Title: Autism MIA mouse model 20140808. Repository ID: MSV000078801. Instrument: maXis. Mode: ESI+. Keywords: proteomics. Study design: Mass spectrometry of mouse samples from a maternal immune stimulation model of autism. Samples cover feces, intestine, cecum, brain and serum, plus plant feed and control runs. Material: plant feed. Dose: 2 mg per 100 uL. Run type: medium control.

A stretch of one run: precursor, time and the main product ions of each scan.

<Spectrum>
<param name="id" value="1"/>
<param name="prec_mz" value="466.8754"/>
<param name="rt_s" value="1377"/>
<mz_values>123.1310 227.1819 249.1723 299.9019 365.1354 369.1358 370.8856 391.8620 401.1674 402.1736 406.6895 415.9996 417.8271 419.1813 423.9927 424.1841 435.9942 442.8318 443.1933 449.9756 456.9915 465.3139</mz_values>
<intensity_values>278 255 284 272 392 250 301 255 324 346 352 284 250 999 278 380 261 409 352 261 278 267</intensity_values>
</Spectrum>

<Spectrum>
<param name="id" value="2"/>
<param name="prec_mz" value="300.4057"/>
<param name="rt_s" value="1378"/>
<mz_values>126.9697 194.9047 195.8110 201.1093 201.8462 212.9236 222.8824 230.9264 233.9253 256.2579 257.2440 257.9288 258.2771 258.9296 266.0282 266.0768 269.9189 277.0630 278.0936 278.2727 282.9036 295.0751</mz_values>
<intensity_values>517 539 482 494 471 482 655 700 815 999 804 482 505 482 459 666 586 678 643 586 482 482</intensity_values>
</Spectrum>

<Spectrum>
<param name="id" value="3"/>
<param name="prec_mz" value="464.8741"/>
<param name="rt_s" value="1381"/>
<mz_values>245.1635 273.8478 338.8841 341.0478 355.9096 365.1475 371.3758 383.1605 396.3432 401.1645 402.1733 408.9988 409.6547 411.3189 419.1770 424.1736 425.1861 425.3245 435.1513 442.1967 453.3357 464.8702</mz_values>
<intensity_values>360 368 376 406 360 548 458 488 368 668 541 368 421 368 849 428 368 376 368 999 376 601</intensity_values>
</Spectrum>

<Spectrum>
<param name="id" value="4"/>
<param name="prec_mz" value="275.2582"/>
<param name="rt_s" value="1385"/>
<mz_values>134.9383 158.9002 177.9020 180.9496 194.9086 198.9290 198.9547 212.9127 214.9257 216.9417 220.9448 222.9538 232.8974 234.9514 240.9003 243.0661 252.9601 254.0614 257.9612 261.9215 268.9005 269.9355</mz_values>
<intensity_values>238 229 285 247 238 593 369 238 201 490 247 229 313 999 294 271 467 290 425 233 261 322</intensity_values>
</Spectrum>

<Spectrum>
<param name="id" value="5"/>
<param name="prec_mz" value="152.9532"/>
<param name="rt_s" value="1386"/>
<mz_values>92.1303 97.9565 115.0065 116.9324 120.0322 134.9416 136.8549 137.9133 138.0675 149.0588 152.9528</mz_values>
<intensity_values>192 158 131 323 181 999 65 158 158 77 446</intensity_values>
</Spectrum>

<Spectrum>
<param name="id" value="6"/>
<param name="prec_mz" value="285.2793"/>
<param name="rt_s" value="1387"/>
<mz_values>118.0832 123.1176 125.0006 179.0045 191.1740 196.9341 201.1854 206.8744 213.8770 214.9225 224.8970 234.8691 239.9337 242.9014 244.9464 251.9017 260.9153 261.9078 268.2629 269.9177 270.9261 285.2780</mz_values>
<intensity_values>131 135 138 110 119 112 112 124 114 133 135 135 154 124 145 126 128 117 999 376 117 247</intensity_values>
</Spectrum>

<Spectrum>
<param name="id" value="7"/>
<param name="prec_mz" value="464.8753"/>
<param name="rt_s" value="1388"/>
<mz_values>103.0748 199.0330 217.9892 301.8957 336.8695 365.1438 370.8813 389.8640 401.1738 405.8631 408.5000 414.0096 417.4973 419.1746 419.2197 421.8326 437.1767 438.2101 439.1474 443.1925 446.0305 464.8716</mz_values>
<intensity_values>442 521 424 504 469 548 460 424 539 460 999 539 486 548 645 495 557 424 495 858 442 769</intensity_values>
</Spectrum>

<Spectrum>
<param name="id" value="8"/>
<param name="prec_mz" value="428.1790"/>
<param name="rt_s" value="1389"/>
<mz_values>186.9261 206.8845 277.0862 286.9155 297.8936 299.8983 308.8996 329.8936 351.1379 354.9160 359.8743 362.3625 366.8820 380.8880 384.3076 387.0927 395.8604 405.1611 407.3594 423.1656 425.1769 425.8210</mz_values>
<intensity_values>577 533 533 599 500 500 500 666 477 555 999 533 522 843 677 477 522 777 522 555 488 488</intensity_values>
</Spectrum>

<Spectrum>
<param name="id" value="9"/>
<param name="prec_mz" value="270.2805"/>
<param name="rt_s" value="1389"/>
<mz_values>135.0621 155.0352 156.9759 158.9753 174.9840 194.9075 198.9265 206.8873 212.9184 221.9214 222.9388 229.2172 232.9377 235.9404 237.1671 246.0675 251.9017 253.9038 260.9136 261.0623 268.2615 270.2784</mz_values>
<intensity_values>218 161 189 170 189 161 223 213 175 265 284 166 289 166 265 185 180 204 256 284 312 999</intensity_values>
</Spectrum>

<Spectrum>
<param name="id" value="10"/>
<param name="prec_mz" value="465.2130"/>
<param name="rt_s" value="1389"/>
<mz_values>131.0928 203.9370 242.0344 296.1934 306.8197 314.9061 320.3757 338.3352 351.0857 368.9116 383.1587 394.8440 400.8653 406.8537 419.1790 424.0182 424.1778 424.8284 425.1851 426.8806 437.1880 442.1958</mz_values>
<intensity_values>331 352 324 429 331 436 352 352 429 324 429 471 324 324 999 471 718 387 492 324 619 633</intensity_values>
</Spectrum>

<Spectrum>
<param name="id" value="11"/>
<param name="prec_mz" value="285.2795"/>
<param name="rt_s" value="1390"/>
<mz_values>87.9856 100.0761 119.0905 147.1176 149.1341 168.0258 181.1559 193.1207 206.8903 222.9092 242.8986 242.9234 244.9457 252.9224 260.8310 263.9045 267.9620 268.2618 269.2682 269.9184 270.9134 285.2797</mz_values>
<intensity_values>159 181 203 163 181 199 221 166 261 177 351 217 181 188 199 170 177 999 376 373 203 199</intensity_values>
</Spectrum>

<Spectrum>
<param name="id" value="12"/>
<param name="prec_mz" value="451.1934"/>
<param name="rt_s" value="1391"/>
<mz_values>248.9306 279.0066 285.2806 293.1004 342.9018 348.8720 365.1660 365.2953 371.8016 377.2751 378.1526 383.1117 387.1499 391.0199 391.8620 398.9969 405.1577 409.1841 421.1611 428.1751 430.1705 449.1870</mz_values>
<intensity_values>270 236 227 227 236 232 222 256 280 241 227 251 444 246 227 246 999 246 246 372 241 348</intensity_values>
</Spectrum>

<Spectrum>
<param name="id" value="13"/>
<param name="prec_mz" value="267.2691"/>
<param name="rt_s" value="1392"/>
<mz_values>86.9810 100.0741 111.1173 138.9591 167.9638 169.8949 174.9904 177.1784 198.9292 218.9300 220.9091 222.0961 230.9172 238.9376 239.9286 244.9237 246.9917 247.0136 248.9367 249.9670 253.2576 265.1723</mz_values>
<intensity_values>666 682 716 649 599 649 583 300 833 549 416 183 366 732 749 866 533 516 799 682 999 599</intensity_values>
</Spectrum>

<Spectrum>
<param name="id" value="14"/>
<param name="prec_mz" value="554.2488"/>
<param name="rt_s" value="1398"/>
<mz_values>95.0084 311.2879 370.4064 417.8549 419.1954 419.2262 422.3392 446.8415 451.3134 463.9456 473.3362 490.3055 494.1092 497.1556 498.5713 500.2164 501.8141 504.4597 519.2300 525.0768 551.5538 554.2473</mz_values>
<intensity_values>536 546 669 546 525 484 566 463 608 546 433 659 412 679 412 412 463 453 433 412 463 999</intensity_values>
</Spectrum>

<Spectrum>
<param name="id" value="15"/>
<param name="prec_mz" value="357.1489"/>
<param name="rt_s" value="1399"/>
<mz_values>140.9617 216.9129 242.9016 249.0278 253.9197 263.2101 271.9290 278.8271 290.8979 292.8483 308.9135 310.0087 316.9919 329.0993 330.8809 332.3112 333.8939 334.9232 335.4038 336.8953 337.0158 357.1480</mz_values>
<intensity_values>330 322 440 315 315 448 559 370 747 409 322 315 370 393 393 354 330 354 456 362 401 999</intensity_values>
</Spectrum>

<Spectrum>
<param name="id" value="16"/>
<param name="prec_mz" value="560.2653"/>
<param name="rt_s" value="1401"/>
<mz_values>163.0816 191.1796 201.0811 255.2303 283.2784 315.1285 316.9778 354.9160 383.1427 386.2635 388.1774 412.0172 455.8293 477.0697 479.3096 480.7607 485.0922 497.6662 523.2786 548.7552 558.2420 560.2583</mz_values>
<intensity_values>317 283 283 270 310 412 270 405 297 277 297 385 324 263 283 297 446 324 331 378 648 999</intensity_values>
</Spectrum>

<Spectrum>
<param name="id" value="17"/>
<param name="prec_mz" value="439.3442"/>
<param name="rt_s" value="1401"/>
<mz_values>189.1582 191.1769 243.0256 285.2771 340.8899 355.8871 357.1452 360.8723 379.8794 383.1466 386.1385 393.6632 401.1609 406.1640 409.0029 409.1799 409.8480 410.1702 414.9898 416.2103 419.9314 437.1923</mz_values>
<intensity_values>423 490 471 471 413 471 461 442 999 413 500 413 432 403 432 423 413 413 547 432 519 490</intensity_values>
</Spectrum>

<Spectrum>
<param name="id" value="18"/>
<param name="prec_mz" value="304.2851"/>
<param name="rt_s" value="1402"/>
<mz_values>116.0689 116.0882 133.0287 160.9979 181.0379 237.8757 243.0937 245.9238 256.2667 260.0925 260.9336 263.9085 282.9035 284.1359 286.2688 286.9270 287.2692 291.0877 292.0816 299.9053 302.2707 304.2838</mz_values>
<intensity_values>999 269 188 365 204 199 166 258 242 220 220 311 215 263 172 172 215 290 279 236 768 344</intensity_values>
</Spectrum>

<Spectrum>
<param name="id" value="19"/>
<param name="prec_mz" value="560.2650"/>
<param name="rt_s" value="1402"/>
<mz_values>277.0960 308.9029 376.8229 384.2685 427.7726 436.1516 454.8572 455.7909 457.7377 464.8459 467.7493 479.2615 481.4847 482.4541 494.7905 497.1603 503.9641 507.0811 540.0999 541.8347 558.2290 560.2587</mz_values>
<intensity_values>162 195 199 199 182 390 195 170 174 170 166 203 178 249 207 182 191 191 182 207 170 999</intensity_values>
</Spectrum>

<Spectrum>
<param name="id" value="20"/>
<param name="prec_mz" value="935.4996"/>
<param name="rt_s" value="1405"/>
<mz_values>103.8861 189.1581 339.2466 341.2976 415.1194 477.1115 737.6639 769.3281 783.9109 795.2787 795.3516 805.4520 820.1496 832.1319 839.9243 844.4265 875.6309 891.3801 931.5068 932.9461 933.9913 935.4903</mz_values>
<intensity_values>124 124 143 139 128 209 121 110 179 110 110 99 124 157 146 183 143 110 117 154 117 999</intensity_values>
</Spectrum>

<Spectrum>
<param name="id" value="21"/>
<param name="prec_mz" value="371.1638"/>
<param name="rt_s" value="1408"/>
<mz_values>105.0694 135.1199 137.1342 152.0728 161.1258 222.2060 232.9286 293.8704 294.9215 298.8798 325.0241 327.0568 328.0143 335.0653 336.9027 342.0331 347.0688 352.9629 354.8855 356.8773 369.3468 371.1637</mz_values>
<intensity_values>231 245 213 273 264 217 245 236 227 254 254 254 217 296 213 213 217 217 222 213 231 999</intensity_values>
</Spectrum>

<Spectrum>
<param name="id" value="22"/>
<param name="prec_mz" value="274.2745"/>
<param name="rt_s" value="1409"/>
<mz_values>93.9991 105.0673 134.9373 156.8956 161.1241 172.9521 175.0141 180.9436 196.9341 198.9713 229.9451 234.9517 235.9515 242.9015 246.1111 252.9617 254.0622 257.9626 260.9111 269.1025 271.9224 272.2898</mz_values>
<intensity_values>216 205 179 201 168 198 183 171 179 242 220 999 302 216 190 276 190 287 362 186 220 194</intensity_values>
</Spectrum>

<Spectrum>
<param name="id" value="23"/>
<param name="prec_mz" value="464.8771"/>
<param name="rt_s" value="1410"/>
<mz_values>255.8915 262.2170 270.8868 300.0290 341.8929 359.8489 365.1373 370.8813 383.1597 387.8441 407.8530 414.2039 416.4901 419.1718 420.1841 429.3783 437.1859 442.1895 443.1727 445.8121 448.8451 462.1505</mz_values>
<intensity_values>289 271 271 295 361 271 271 481 325 295 277 271 373 999 445 301 295 470 295 361 295 283</intensity_values>
</Spectrum>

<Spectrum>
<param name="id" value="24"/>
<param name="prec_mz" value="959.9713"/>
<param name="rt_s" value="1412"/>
<mz_values>560.2909 562.7795 605.3068 614.3195 623.8358 640.3018 696.5294 718.3026 783.2098 789.6129 795.1388 809.1935 833.3720 845.6121 870.1546 885.2924 887.1516 899.5941 918.3787 954.6008 958.4701 959.9644</mz_values>
<intensity_values>157 193 157 181 165 161 173 421 201 252 157 181 299 177 205 181 145 161 165 145 181 999</intensity_values>
</Spectrum>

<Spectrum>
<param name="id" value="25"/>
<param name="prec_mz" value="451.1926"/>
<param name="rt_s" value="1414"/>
<mz_values>219.1302 295.0033 354.8911 357.3482 360.8232 361.2427 377.8276 383.1933 387.1522 388.1535 390.0370 401.9939 404.0982 405.1602 418.1521 420.1791 422.4908 423.1756 428.1798 430.1703 439.8398 445.1575</mz_values>
<intensity_values>403 373 515 350 418 358 492 455 485 365 388 462 477 835 388 365 432 999 537 395 350 418</intensity_values>
</Spectrum>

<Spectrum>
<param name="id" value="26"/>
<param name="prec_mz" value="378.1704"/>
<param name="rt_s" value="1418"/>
<mz_values>95.9412 136.9362 220.9061 227.1786 251.9110 255.8502 264.8809 290.8909 304.3405 306.9171 320.8812 323.0761 327.8916 331.2126 334.8794 336.0560 338.8914 346.2982 351.0483 357.8972 361.8628 362.0331</mz_values>
<intensity_values>647 867 705 676 661 808 705 647 999 691 661 632 867 617 617 852 676 676 749 764 749 691</intensity_values>
</Spectrum>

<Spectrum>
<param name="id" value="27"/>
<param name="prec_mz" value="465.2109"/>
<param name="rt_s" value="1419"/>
<mz_values>91.0547 142.8451 244.9048 311.1826 340.1115 345.2587 351.8683 365.1419 375.8465 376.2900 383.1957 384.1588 397.4840 401.1823 407.9974 417.9930 419.1769 433.1575 437.1833 438.1886 442.1859 444.1979</mz_values>
<intensity_values>262 207 220 207 275 207 233 449 258 220 224 432 220 580 212 224 999 212 343 487 356 237</intensity_values>
</Spectrum>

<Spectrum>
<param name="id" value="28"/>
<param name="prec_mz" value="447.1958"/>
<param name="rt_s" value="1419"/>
<mz_values>257.0699 258.8876 305.0972 310.0433 351.7154 358.0701 359.2453 368.8997 371.4214 380.8654 383.1558 387.1534 389.1768 401.1644 403.2027 412.6773 419.1765 427.3405 431.9992 435.2878 437.1820 442.1921</mz_values>
<intensity_values>329 286 299 317 360 317 426 329 372 280 408 366 292 402 292 286 999 335 299 292 366 402</intensity_values>
</Spectrum>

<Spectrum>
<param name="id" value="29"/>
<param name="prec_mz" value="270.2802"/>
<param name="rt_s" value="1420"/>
<mz_values>102.0876 146.9750 158.1536 175.1218 193.0042 202.0635 212.0251 212.0714 226.1035 227.0166 239.9406 246.9758 249.1247 250.1429 252.9567 270.2813</mz_values>
<intensity_values>282 304 362 384 369 297 319 304 94 246 348 181 232 261 224 999</intensity_values>
</Spectrum>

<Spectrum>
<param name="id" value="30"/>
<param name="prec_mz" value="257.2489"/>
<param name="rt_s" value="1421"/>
<mz_values>98.9747 140.9261 145.1267 149.1314 152.9494 155.9204 177.9203 184.9715 188.9693 199.9198 200.9432 212.9152 212.9413 214.9166 216.9452 231.9306 234.9491 244.9203 252.9534 252.9607 253.9524 255.2650</mz_values>
<intensity_values>324 305 292 331 292 357 350 292 279 370 272 279 318 279 292 305 999 331 350 590 474 305</intensity_values>
</Spectrum>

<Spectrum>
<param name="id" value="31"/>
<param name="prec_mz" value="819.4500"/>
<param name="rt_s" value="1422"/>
<mz_values>184.0745 260.1693 282.0709 283.0204 313.0132 343.0743 344.0550 361.0797 377.0350 441.0707 692.7332 704.7465 705.6655 713.7246 721.6852 724.1719 771.2318 795.1546 802.5244 816.9509 817.0703 819.4507</mz_values>
<intensity_values>282 317 248 351 358 523 344 627 282 303 303 351 289 282 351 393 276 262 310 358 255 999</intensity_values>
</Spectrum>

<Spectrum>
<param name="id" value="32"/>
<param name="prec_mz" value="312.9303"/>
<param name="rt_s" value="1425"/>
<mz_values>95.0879 171.1154 223.9257 228.7883 230.8839 231.9429 260.9110 275.1328 276.9057 281.7505 283.9515 288.0686 288.1328 292.2018 294.9165 299.0927 299.8954 302.1964 306.9167 309.9174 311.1818 312.9295</mz_values>
<intensity_values>174 226 209 200 191 187 256 235 447 239 191 252 187 182 999 248 209 195 182 235 195 348</intensity_values>
</Spectrum>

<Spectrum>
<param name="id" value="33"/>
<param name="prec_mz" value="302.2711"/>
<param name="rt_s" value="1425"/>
<mz_values>116.0710 134.9418 141.0678 167.0782 194.9116 196.9006 206.8958 221.9182 227.8746 228.9318 230.9303 240.8969 242.9386 247.0604 247.1167 255.9710 266.9501 282.8800 286.9388 298.9070 299.2406 300.2909</mz_values>
<intensity_values>511 416 392 523 595 440 595 428 428 583 523 666 476 666 535 369 523 488 595 428 619 999</intensity_values>
</Spectrum>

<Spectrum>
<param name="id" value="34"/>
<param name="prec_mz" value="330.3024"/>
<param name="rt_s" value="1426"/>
<mz_values>91.0548 150.9758 197.0876 201.0444 234.9088 242.9108 243.9534 245.9020 259.0479 260.9143 264.8971 283.8946 286.9086 289.9385 290.8954 293.2022 295.9263 306.1475 307.2377 308.9483 310.8882 330.3009</mz_values>
<intensity_values>310 235 287 230 281 241 304 270 258 241 344 339 287 253 327 230 224 396 368 258 253 999</intensity_values>
</Spectrum>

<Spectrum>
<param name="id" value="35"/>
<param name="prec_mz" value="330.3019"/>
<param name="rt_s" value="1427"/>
<mz_values>125.1452 158.0361 213.0923 222.1020 227.9587 269.2819 270.2825 271.2831 272.8823 272.9071 278.9199 286.2923 288.1429 290.8972 292.8991 292.9876 295.9193 300.9146 305.9247 306.0604 307.8934 311.0775</mz_values>
<intensity_values>569 600 615 630 861 615 891 630 722 584 815 677 999 753 645 845 569 600 861 707 784 984</intensity_values>
</Spectrum>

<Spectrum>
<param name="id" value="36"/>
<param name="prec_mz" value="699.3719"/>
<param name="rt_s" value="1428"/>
<mz_values>150.1509 226.1276 392.8346 398.9249 403.1789 430.3226 437.3320 439.3354 440.3471 442.8061 447.7586 504.3793 504.9602 548.2843 581.4078 589.6086 593.1733 639.4058 659.1906 661.0665 680.3437 697.0853</mz_values>
<intensity_values>315 315 205 240 205 205 193 999 222 216 205 199 356 210 269 275 286 304 269 199 193 304</intensity_values>
</Spectrum>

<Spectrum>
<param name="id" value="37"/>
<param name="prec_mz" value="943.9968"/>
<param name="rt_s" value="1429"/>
<mz_values>239.1220 251.0908 282.2715 286.9859 324.1064 453.2549 570.3060 629.2468 694.7869 743.3735 773.7195 854.1230 863.6709 865.6477 879.9438 880.6638 890.5899 900.6612 907.4249 907.6286 923.2748 943.9890</mz_values>
<intensity_values>101 122 98 154 122 185 105 115 143 101 164 126 73 115 91 126 140 133 157 91 87 999</intensity_values>
</Spectrum>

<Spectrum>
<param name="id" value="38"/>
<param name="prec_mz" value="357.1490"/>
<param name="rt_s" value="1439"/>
<mz_values>179.0377 194.9063 213.1041 262.8423 270.9230 271.8404 273.1176 275.0471 285.9930 286.8952 291.9708 307.9320 308.9089 311.0671 321.8583 322.9046 329.1570 330.8769 331.2533 336.0561 347.1020 357.1448</mz_values>
<intensity_values>299 344 235 264 258 258 287 241 327 344 287 230 310 327 241 344 258 235 293 241 270 999</intensity_values>
</Spectrum>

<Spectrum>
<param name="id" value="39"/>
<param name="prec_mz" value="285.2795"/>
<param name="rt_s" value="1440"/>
<mz_values>100.0756 149.1343 202.1910 202.9440 214.9372 216.9334 229.9240 234.9515 239.1683 241.1100 242.9480 252.1826 252.9159 252.9602 260.9138 264.9198 268.2654 269.9172 271.9165 273.9267 283.0529 285.2772</mz_values>
<intensity_values>340 241 235 324 246 246 267 241 303 303 256 298 288 246 439 267 272 591 288 288 251 999</intensity_values>
</Spectrum>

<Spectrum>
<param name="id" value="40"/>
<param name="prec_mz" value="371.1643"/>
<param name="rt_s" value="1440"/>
<mz_values>110.9517 117.0696 133.1021 270.9950 272.2636 272.8842 289.1094 308.9135 310.9057 320.1442 329.3266 331.3401 336.8842 337.7866 342.2464 346.0307 350.6502 354.8914 355.8758 359.8754 369.3853 371.1635</mz_values>
<intensity_values>277 282 251 266 220 277 318 400 287 261 318 225 266 287 236 241 225 271 297 343 230 999</intensity_values>
</Spectrum>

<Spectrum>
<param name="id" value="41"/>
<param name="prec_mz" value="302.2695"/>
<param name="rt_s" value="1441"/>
<mz_values>71.9518 161.1418 190.1689 194.9074 214.9168 215.1384 223.1348 224.2406 226.2503 228.9809 233.9039 235.9220 241.1872 244.9610 257.2583 265.8854 267.1647 280.9399 281.9142 282.2315 284.1360 302.2700</mz_values>
<intensity_values>280 274 315 301 308 342 356 349 280 322 390 370 287 315 349 301 287 308 438 294 349 999</intensity_values>
</Spectrum>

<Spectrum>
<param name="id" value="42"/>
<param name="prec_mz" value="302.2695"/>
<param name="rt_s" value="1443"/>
<mz_values>98.0568 102.0535 138.8748 169.0792 204.1414 211.2267 222.9417 223.2298 231.9460 237.8873 251.9110 261.9016 262.9271 263.9060 266.8592 266.9437 269.9073 277.2712 282.2816 290.9215 300.1635 302.2703</mz_values>
<intensity_values>280 320 384 328 328 280 471 360 344 384 336 296 527 607 336 312 408 320 703 392 288 999</intensity_values>
</Spectrum>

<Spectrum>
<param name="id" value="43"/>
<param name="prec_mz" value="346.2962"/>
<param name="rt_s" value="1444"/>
<mz_values>135.0806 173.0122 192.0716 197.9206 222.9447 223.8514 228.0038 242.2432 242.9232 256.2599 257.2711 260.9143 266.8755 282.9102 294.9144 298.2816 307.0356 316.9069 318.0480 319.0348 321.3874 346.2961</mz_values>
<intensity_values>89 101 101 107 105 111 101 118 93 166 160 105 93 89 178 140 99 101 118 124 103 999</intensity_values>
</Spectrum>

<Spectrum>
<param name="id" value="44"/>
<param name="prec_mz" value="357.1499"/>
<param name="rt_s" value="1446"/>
<mz_values>199.1733 212.9193 224.1103 233.8916 248.9303 253.0867 260.9207 266.9534 280.9201 284.2231 288.8896 300.1978 327.1140 329.8862 334.9084 336.8841 338.8840 342.3197 342.3602 346.8758 355.1182 357.1448</mz_values>
<intensity_values>323 323 292 335 323 285 261 267 304 304 261 341 366 285 267 254 267 279 335 267 248 999</intensity_values>
</Spectrum>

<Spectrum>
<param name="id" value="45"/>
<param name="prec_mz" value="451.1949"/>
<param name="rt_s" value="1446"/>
<mz_values>178.9379 261.0331 265.0330 300.8461 317.0130 320.8918 340.2327 351.1406 391.2791 402.1692 403.1869 405.1604 405.9954 406.3200 410.0330 414.8711 419.1774 428.1788 429.1805 429.2712 429.8318 446.1841</mz_values>
<intensity_values>301 301 307 331 414 290 355 431 390 301 307 958 343 360 349 296 402 686 999 296 378 319</intensity_values>
</Spectrum>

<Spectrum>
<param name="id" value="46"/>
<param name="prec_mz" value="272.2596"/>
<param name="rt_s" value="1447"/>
<mz_values>111.1131 153.9153 159.1207 198.9268 200.9964 213.9788 214.9283 216.7546 224.9189 229.2157 230.9276 232.9328 234.9057 234.9494 236.0899 248.9429 250.9380 252.9190 254.2444 254.9061 257.9701 272.2597</mz_values>
<intensity_values>398 423 347 364 322 347 330 322 466 398 483 347 525 584 542 423 389 347 398 372 449 999</intensity_values>
</Spectrum>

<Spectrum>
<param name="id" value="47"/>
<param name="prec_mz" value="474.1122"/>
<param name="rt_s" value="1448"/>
<mz_values>172.1197 202.0919 207.1333 283.8912 356.9345 379.8908 401.0611 405.1576 405.1914 405.2343 415.7962 423.1764 424.1788 428.1703 429.1758 430.1783 432.8455 448.8661 453.9921 465.1375 468.4119 472.1010</mz_values>
<intensity_values>608 348 348 316 341 335 329 856 310 434 372 416 335 999 385 490 348 354 366 310 372 472</intensity_values>
</Spectrum>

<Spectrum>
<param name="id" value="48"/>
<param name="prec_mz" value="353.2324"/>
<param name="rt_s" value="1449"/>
<mz_values>101.0555 185.0205 194.9092 212.9214 223.9260 243.2118 254.8842 276.9307 277.8516 282.0246 283.9619 300.0121 307.0498 317.9383 325.1783 326.0577 329.8793 330.3872 330.8865 331.2173 340.8791 353.2324</mz_values>
<intensity_values>286 305 318 255 261 286 369 267 350 255 255 255 331 267 401 274 331 331 604 337 280 999</intensity_values>
</Spectrum>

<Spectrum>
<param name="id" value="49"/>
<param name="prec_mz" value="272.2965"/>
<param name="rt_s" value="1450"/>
<mz_values>120.9557 137.0550 140.9168 158.9277 174.9816 180.9204 200.0390 205.9301 228.9420 233.0440 234.9481 237.1212 238.9224 240.9465 250.9335 251.9049 252.9530 254.9032 261.8824 262.0788 265.9309 269.9145</mz_values>
<intensity_values>636 662 519 571 649 701 532 649 597 532 999 532 740 623 649 688 701 584 623 571 714 532</intensity_values>
</Spectrum>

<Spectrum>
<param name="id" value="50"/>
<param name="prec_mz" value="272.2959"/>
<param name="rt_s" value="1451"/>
<mz_values>144.9208 145.1220 150.9123 158.9311 174.9868 179.9913 193.9783 194.9129 198.9309 214.9160 224.8911 226.9297 230.9336 232.9415 233.8887 234.8996 234.9549 242.9046 250.9326 260.9143 263.9172 270.2816</mz_values>
<intensity_values>518 400 427 400 454 545 391 454 799 482 409 500 717 527 618 391 999 381 381 472 463 563</intensity_values>
</Spectrum>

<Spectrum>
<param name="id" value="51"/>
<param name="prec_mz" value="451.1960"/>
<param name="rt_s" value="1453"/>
<mz_values>192.8332 208.2254 240.8692 302.8470 329.8936 341.2374 387.1588 387.8521 397.3853 400.1616 403.1911 405.1610 423.1555 427.5095 428.1700 432.3965 440.7162 442.7101 445.4806 446.1802 448.8959 449.3258</mz_values>
<intensity_values>468 489 468 489 552 479 770 510 500 562 468 500 905 500 780 479 572 572 645 999 541 520</intensity_values>
</Spectrum>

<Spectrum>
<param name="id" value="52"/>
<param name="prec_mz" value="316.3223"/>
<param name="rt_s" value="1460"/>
<mz_values>106.0852 151.8126 152.9838 154.1274 180.9495 190.9759 209.0900 231.9245 252.9093 266.7257 267.9127 269.9237 271.8794 277.9108 286.8813 287.1071 292.9602 295.9500 298.3293 300.2803 314.2982 316.3214</mz_values>
<intensity_values>137 86 116 105 114 93 98 86 107 137 109 209 98 98 107 112 86 123 89 114 125 999</intensity_values>
</Spectrum>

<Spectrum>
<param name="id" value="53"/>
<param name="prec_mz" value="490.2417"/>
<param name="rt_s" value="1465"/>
<mz_values>309.0359 316.7865 341.0147 367.3736 379.8638 383.1524 390.8820 401.1710 401.2013 406.1653 408.8379 410.8368 412.8451 419.1758 428.8558 437.1876 442.1933 445.8585 460.2063 462.2168 467.8914 468.8814</mz_values>
<intensity_values>268 289 289 360 306 568 322 884 268 530 279 420 295 999 382 508 611 279 388 295 268 306</intensity_values>
</Spectrum>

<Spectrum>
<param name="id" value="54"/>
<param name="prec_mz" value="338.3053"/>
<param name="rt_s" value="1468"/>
<mz_values>111.0545 151.1471 192.1380 198.0775 224.8951 230.8933 246.1082 251.1101 269.9126 285.1664 285.2773 295.2393 297.8904 299.0483 305.2228 308.9207 311.3305 320.8745 322.3833 323.8849 329.8866 338.3034</mz_values>
<intensity_values>254 259 297 243 378 243 238 254 270 270 238 308 232 243 356 319 410 259 308 238 367 999</intensity_values>
</Spectrum>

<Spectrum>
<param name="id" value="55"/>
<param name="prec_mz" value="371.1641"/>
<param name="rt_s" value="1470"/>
<mz_values>109.0638 210.9782 241.9786 260.9207 272.8820 283.0842 304.8925 316.0470 318.8758 318.9673 325.8491 327.9528 330.8754 339.8807 341.2369 342.4044 343.8339 354.8913 355.0320 359.8867 367.7205 371.1645</mz_values>
<intensity_values>226 213 205 260 346 222 226 213 278 226 218 209 295 243 290 243 222 563 218 209 252 999</intensity_values>
</Spectrum>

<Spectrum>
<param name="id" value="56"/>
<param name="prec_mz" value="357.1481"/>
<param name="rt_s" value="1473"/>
<mz_values>125.1453 144.9328 156.1417 210.9407 270.9132 288.9099 300.8980 302.8712 308.9030 311.2250 311.8710 313.1227 313.2775 314.9250 315.3156 316.0471 320.8564 320.8920 328.8973 342.2095 355.2600 357.1509</mz_values>
<intensity_values>335 328 387 372 503 306 306 314 576 328 365 357 423 394 314 306 350 321 401 467 335 999</intensity_values>
</Spectrum>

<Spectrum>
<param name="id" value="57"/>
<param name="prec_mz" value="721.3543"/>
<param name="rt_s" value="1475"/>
<mz_values>203.0546 257.2361 283.0213 294.1021 316.9884 377.0509 419.8295 461.3293 468.3605 472.2900 524.4758 556.6904 563.7754 605.7570 608.5995 617.4241 659.0740 667.3359 669.0068 689.3564 719.3850 721.3558</mz_values>
<intensity_values>860 385 311 418 352 336 491 328 344 319 336 442 344 393 360 385 598 336 328 344 360 999</intensity_values>
</Spectrum>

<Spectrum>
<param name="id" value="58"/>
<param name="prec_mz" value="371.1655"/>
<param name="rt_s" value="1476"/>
<mz_values>106.0728 136.9293 161.1368 166.0157 199.1538 241.1966 272.2855 283.8914 287.2019 287.2693 290.8843 314.9696 319.2517 336.8798 337.2714 351.8800 354.8838 355.2585 359.8755 362.8738 369.3090 371.1644</mz_values>
<intensity_values>201 180 225 201 189 193 193 197 193 209 185 241 225 189 205 197 285 237 225 229 293 999</intensity_values>
</Spectrum>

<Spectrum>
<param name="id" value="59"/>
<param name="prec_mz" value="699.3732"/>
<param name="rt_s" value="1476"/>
<mz_values>175.0536 175.1668 229.0741 335.0324 341.3050 371.1597 401.3243 409.1557 438.8560 439.3401 441.3317 509.5521 514.4712 523.2968 525.4009 546.4095 563.2797 600.0918 634.1113 656.0394 675.1583 677.0770</mz_values>
<intensity_values>292 350 262 321 314 314 299 343 299 999 292 496 372 262 277 270 292 284 299 335 314 284</intensity_values>
</Spectrum>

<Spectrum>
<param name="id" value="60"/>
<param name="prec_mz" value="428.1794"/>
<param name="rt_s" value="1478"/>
<mz_values>158.0938 209.0817 218.9537 257.1947 262.8457 282.8881 288.7850 292.8552 293.0220 298.0070 315.1745 333.8540 379.1550 385.0216 388.1070 396.0346 397.8813 402.1496 405.1754 406.6684 409.3409 410.1663</mz_values>
<intensity_values>720 655 753 720 786 901 672 737 966 786 655 704 737 737 753 917 999 720 786 982 917 737</intensity_values>
</Spectrum>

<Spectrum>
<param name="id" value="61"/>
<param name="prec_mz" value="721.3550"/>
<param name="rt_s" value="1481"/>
<mz_values>216.9890 238.0007 273.0944 283.0184 287.1646 302.0547 341.3084 495.1045 495.2417 495.4276 574.4603 591.1889 604.8672 624.8839 625.2718 633.2897 654.0740 658.9817 673.8457 676.7039 677.0672 721.3469</mz_values>
<intensity_values>326 348 340 622 384 333 268 319 282 333 304 340 268 369 268 449 290 297 355 362 282 999</intensity_values>
</Spectrum>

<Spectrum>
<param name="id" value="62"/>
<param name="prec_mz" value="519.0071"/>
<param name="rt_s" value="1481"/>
<mz_values>125.1074 145.0812 220.9120 269.1024 269.9808 299.0720 322.9295 376.8112 395.4882 410.1739 411.0162 424.7789 427.0036 451.7150 454.0091 479.9888 488.9764 489.5000 490.6668 499.0023 507.4946 508.4908</mz_values>
<intensity_values>519 537 368 386 509 452 368 500 500 396 377 509 452 565 386 565 509 424 565 405 999 386</intensity_values>
</Spectrum>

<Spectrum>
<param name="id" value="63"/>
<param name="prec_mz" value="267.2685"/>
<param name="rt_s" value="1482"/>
<mz_values>109.0991 118.9537 125.1274 132.0921 162.9342 182.9053 184.8823 184.9202 184.9607 194.9184 195.9082 198.9544 202.8958 203.0573 219.9139 224.1162 228.9267 230.9232 233.1225 239.8423 239.9408 246.9385</mz_values>
<intensity_values>483 311 301 408 483 354 226 526 398 462 311 279 333 269 290 440 505 999 440 333 505 559</intensity_values>
</Spectrum>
